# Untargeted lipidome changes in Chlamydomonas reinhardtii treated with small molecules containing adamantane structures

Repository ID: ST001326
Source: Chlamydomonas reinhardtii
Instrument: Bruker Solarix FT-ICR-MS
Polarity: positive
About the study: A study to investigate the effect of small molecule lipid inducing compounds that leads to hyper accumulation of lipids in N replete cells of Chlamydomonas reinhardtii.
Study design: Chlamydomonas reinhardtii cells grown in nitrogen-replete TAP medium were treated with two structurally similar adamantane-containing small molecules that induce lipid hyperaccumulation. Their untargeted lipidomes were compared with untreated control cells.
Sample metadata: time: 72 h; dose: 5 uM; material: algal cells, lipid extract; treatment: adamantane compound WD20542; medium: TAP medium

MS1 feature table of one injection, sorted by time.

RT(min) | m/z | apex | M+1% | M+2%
28.37 | 381.303 | 8.1e6 | 49 | -
28.37 | 795.647 | 5.7e6 | - | -
28.37 | 871.517 | 3.6e6 | - | -
28.37 | 245.876 | 2.9e6 | - | -
28.38 | 368.821 | 4.3e6 | - | -
28.38 | 847.616 | 2.8e6 | - | -
28.38 | 762.736 | 2.6e6 | - | -
28.38 | 1259.751 | 2.2e6 | 84 | -
28.39 | 184.140 | 3.3e6 | - | -
28.39 | 190.653 | 2.1e6 | - | -
28.40 | 1932.082 | 5.2e6 | - | -
28.40 | 1944.665 | 2.9e6 | - | -
28.40 | 768.568 | 2.9e6 | 54 | -
28.40 | 763.355 | 2.0e6 | 94 | -
28.41 | 736.758 | 4.7e6 | - | -
28.41 | 245.557 | 4.0e6 | - | -
28.41 | 736.274 | 3.7e6 | - | -
28.41 | 153.982 | 2.8e6 | - | -
28.41 | 758.574 | 2.4e6 | 55 | -
28.41 | 736.226 | 2.4e6 | - | -
28.42 | 736.726 | 6.5e6 | - | -
28.42 | 245.870 | 5.4e6 | - | -
28.42 | 820.586 | 4.5e6 | - | -
28.43 | 712.533 | 7.7e6 | - | -
28.43 | 1500.158 | 3.4e6 | - | -
28.43 | 1020.838 | 1.9e6 | 79 | -
28.45 | 254.201 | 5.9e6 | - | -
28.45 | 236.858 | 3.9e6 | 43 | -
28.45 | 184.405 | 3.4e6 | - | -
28.45 | 355.257 | 2.9e6 | - | -
28.46 | 1032.573 | 6.0e6 | 74 | 28
28.46 | 820.631 | 5.8e6 | - | -
28.46 | 516.399 | 4.6e6 | 74 | -
28.46 | 1751.378 | 4.2e6 | 124 | 74
28.46 | 516.425 | 3.8e6 | 70 | -
28.46 | 762.359 | 3.5e6 | 100 | -
28.46 | 516.442 | 3.1e6 | 62 | -
28.46 | 710.649 | 2.8e6 | - | -
28.46 | 503.895 | 2.6e6 | - | -
28.46 | 710.362 | 2.6e6 | 45 | -
28.47 | 1725.369 | 4.3e6 | 117 | 64
28.48 | 737.731 | 4.7e6 | - | -
28.48 | 381.768 | 2.2e6 | - | -
28.49 | 1006.665 | 8.5e6 | 73 | 28
28.49 | 1006.574 | 5.6e6 | 69 | 26
28.49 | 503.394 | 3.8e6 | 25 | -
28.49 | 503.419 | 3.0e6 | 75 | -
28.49 | 765.555 | 2.5e6 | - | -
28.50 | 736.782 | 4.8e6 | - | -
28.50 | 736.837 | 3.3e6 | - | -
28.50 | 503.436 | 2.6e6 | 63 | -
28.50 | 736.181 | 2.0e6 | - | -
28.50 | 762.788 | 1.9e6 | - | -
28.51 | 245.521 | 5.4e6 | - | -
28.51 | 823.658 | 3.1e6 | - | -
28.51 | 904.726 | 3.0e6 | 63 | 30
28.51 | 905.776 | 2.9e6 | - | -
28.51 | 1445.721 | 2.0e6 | - | -
28.52 | 1499.155 | 7.1e6 | - | -
28.52 | 1150.944 | 3.7e6 | 72 | -
28.52 | 1923.792 | 2.9e6 | - | -
28.53 | 381.267 | 5.2e6 | - | -
28.53 | 254.189 | 2.8e6 | - | -
28.53 | 878.571 | 2.8e6 | - | -
28.53 | 190.649 | 2.8e6 | - | -
28.55 | 904.772 | 3.6e6 | - | -
28.55 | 736.823 | 2.0e6 | - | -
28.56 | 1124.932 | 3.2e6 | - | -
28.56 | 879.644 | 2.1e6 | - | -
28.56 | 439.367 | 2.1e6 | 62 | -
28.57 | 184.396 | 7.3e6 | - | -
28.58 | 245.853 | 5.7e6 | - | -
28.58 | 1500.162 | 3.4e6 | - | -
28.58 | 184.168 | 2.6e6 | - | -
28.58 | 184.393 | 1.9e6 | - | -
28.59 | 369.265 | 2.6e6 | - | -
28.59 | 737.834 | 2.1e6 | - | -
28.59 | 853.710 | 2.1e6 | - | -
28.60 | 245.878 | 6.1e6 | - | -
28.60 | 1471.911 | 4.3e6 | - | -
28.61 | 1498.146 | 7.6e6 | - | -
28.61 | 245.527 | 6.5e6 | - | -
28.61 | 764.446 | 3.4e6 | - | -
28.61 | 737.784 | 3.1e6 | - | -
28.61 | 736.808 | 2.9e6 | - | -
28.61 | 1125.931 | 2.7e6 | - | -
28.62 | 930.577 | 5.8e6 | - | -
28.62 | 853.750 | 3.0e6 | - | -
28.62 | 1923.761 | 2.8e6 | - | -
28.62 | 736.087 | 2.4e6 | - | -
28.63 | 1944.626 | 2.8e6 | - | -
28.63 | 763.678 | 2.2e6 | - | -
28.65 | 368.828 | 8.2e6 | - | -
28.65 | 1936.226 | 6.4e6 | - | -
28.65 | 821.488 | 4.0e6 | 51 | -
28.65 | 795.465 | 2.7e6 | - | -
28.65 | 153.976 | 2.1e6 | - | -
28.65 | 737.085 | 1.9e6 | - | -
28.66 | 737.318 | 4.1e6 | - | -
28.66 | 737.256 | 2.8e6 | - | -
28.66 | 710.637 | 2.6e6 | - | -
28.66 | 737.209 | 1.9e6 | - | -
28.67 | 254.201 | 5.4e6 | 49 | -
28.68 | 153.982 | 4.0e6 | - | -
28.68 | 739.446 | 2.9e6 | - | -
28.69 | 794.463 | 5.8e6 | - | -
28.69 | 397.322 | 2.7e6 | 46 | -
28.70 | 1497.719 | 1.9e6 | - | -
28.71 | 184.400 | 6.5e6 | - | -
28.71 | 1471.721 | 6.4e6 | 93 | 54
28.71 | 1940.449 | 4.6e6 | - | -
28.71 | 930.519 | 4.6e6 | - | -
28.71 | 153.981 | 4.2e6 | - | -
28.71 | 1927.910 | 4.1e6 | - | -
28.71 | 1611.000 | 3.7e6 | 105 | -
28.71 | 1500.161 | 3.1e6 | - | -
28.71 | 246.198 | 3.0e6 | - | -
28.71 | 1944.658 | 3.0e6 | - | -
28.72 | 1472.914 | 4.0e6 | 60 | 25
28.73 | 1035.785 | 3.5e6 | - | -
28.73 | 1923.792 | 2.8e6 | - | -
28.73 | 762.721 | 2.4e6 | - | -
28.74 | 736.267 | 5.0e6 | - | -
28.74 | 153.982 | 4.2e6 | - | -
28.74 | 184.139 | 3.1e6 | - | -
28.76 | 736.340 | 6.5e6 | - | -
28.76 | 184.168 | 2.6e6 | - | -
28.76 | 1035.687 | 1.9e6 | 42 | -
28.77 | 1035.894 | 5.1e6 | 43 | 14
28.77 | 1932.084 | 5.1e6 | - | -
28.80 | 758.549 | 5.4e6 | 61 | -
28.80 | 930.610 | 5.3e6 | - | -
28.80 | 184.405 | 4.1e6 | - | -
28.80 | 397.312 | 3.4e6 | 53 | -
28.80 | 796.581 | 3.1e6 | - | -
28.80 | 410.829 | 2.7e6 | - | -
28.80 | 931.524 | 2.6e6 | - | -
28.80 | 1126.820 | 2.0e6 | - | -
28.81 | 758.513 | 6.2e6 | - | -
28.81 | 1152.962 | 4.5e6 | 77 | -
28.81 | 368.346 | 4.4e6 | - | -
28.81 | 758.573 | 2.9e6 | 64 | -
28.82 | 736.736 | 6.4e6 | - | -
28.82 | 737.302 | 2.0e6 | - | -
28.82 | 245.507 | 2.0e6 | - | -
28.84 | 821.683 | 6.3e6 | - | -
28.84 | 368.822 | 4.7e6 | - | -
28.84 | 1126.949 | 4.4e6 | 81 | -
28.84 | 645.971 | 2.4e6 | - | -
28.86 | 245.882 | 2.3e6 | - | -
28.86 | 1425.119 | 1.9e6 | 93 | -
28.87 | 822.609 | 8.5e6 | 32 | -
28.88 | 871.523 | 3.1e6 | 61 | -
28.88 | 1152.913 | 2.7e6 | - | -
28.88 | 1399.106 | 2.2e6 | 84 | -
28.89 | 1100.936 | 2.7e6 | 73 | -
28.89 | 645.888 | 2.2e6 | - | -
28.89 | 645.422 | 1.9e6 | - | -
28.90 | 1936.223 | 5.9e6 | - | -
28.90 | 736.290 | 5.0e6 | - | -
28.91 | 759.516 | 3.4e6 | - | -
28.91 | 880.726 | 2.1e6 | 65 | -
28.91 | 245.891 | 2.0e6 | - | -
28.92 | 739.603 | 5.8e6 | - | -
28.92 | 245.507 | 2.1e6 | - | -
28.93 | 710.555 | 6.5e6 | - | -
28.93 | 254.207 | 2.6e6 | - | -
28.94 | 368.802 | 8.1e6 | 26 | -
28.94 | 794.519 | 6.4e6 | 50 | -
28.94 | 1944.631 | 2.7e6 | - | -
28.94 | 880.781 | 2.0e6 | 61 | -
28.96 | 397.297 | 5.0e6 | 51 | -
28.96 | 646.387 | 2.0e6 | - | -
28.96 | 1399.983 | 2.0e6 | - | -
28.97 | 736.358 | 8.7e6 | - | -
28.97 | 736.707 | 8.1e6 | - | -
28.97 | 736.297 | 5.9e6 | - | -
28.97 | 736.832 | 1.9e6 | - | -
28.98 | 930.605 | 5.2e6 | 57 | -
28.99 | 411.314 | 2.0e6 | - | -
29.00 | 1427.131 | 1.9e6 | 94 | -
29.01 | 1154.976 | 3.2e6 | 64 | 37
29.01 | 736.797 | 3.1e6 | - | -
29.01 | 736.253 | 1.9e6 | - | -
29.02 | 736.308 | 4.9e6 | - | -
29.02 | 1940.382 | 4.4e6 | - | -
29.02 | 1128.965 | 3.6e6 | 76 | -
29.02 | 1401.117 | 2.6e6 | 80 | -
29.03 | 1923.731 | 3.1e6 | - | -
29.03 | 762.675 | 3.0e6 | - | -
29.04 | 245.859 | 6.6e6 | - | -
29.04 | 1927.885 | 4.2e6 | - | -
29.04 | 410.813 | 4.0e6 | - | -
29.06 | 821.546 | 5.4e6 | 54 | -
29.06 | 368.817 | 4.9e6 | 29 | -
29.06 | 1944.595 | 2.9e6 | - | -
29.06 | 381.325 | 2.3e6 | 46 | -
29.07 | 820.637 | 2.8e6 | - | -
29.07 | 368.760 | 2.7e6 | 26 | -
29.07 | 1472.926 | 2.5e6 | - | -
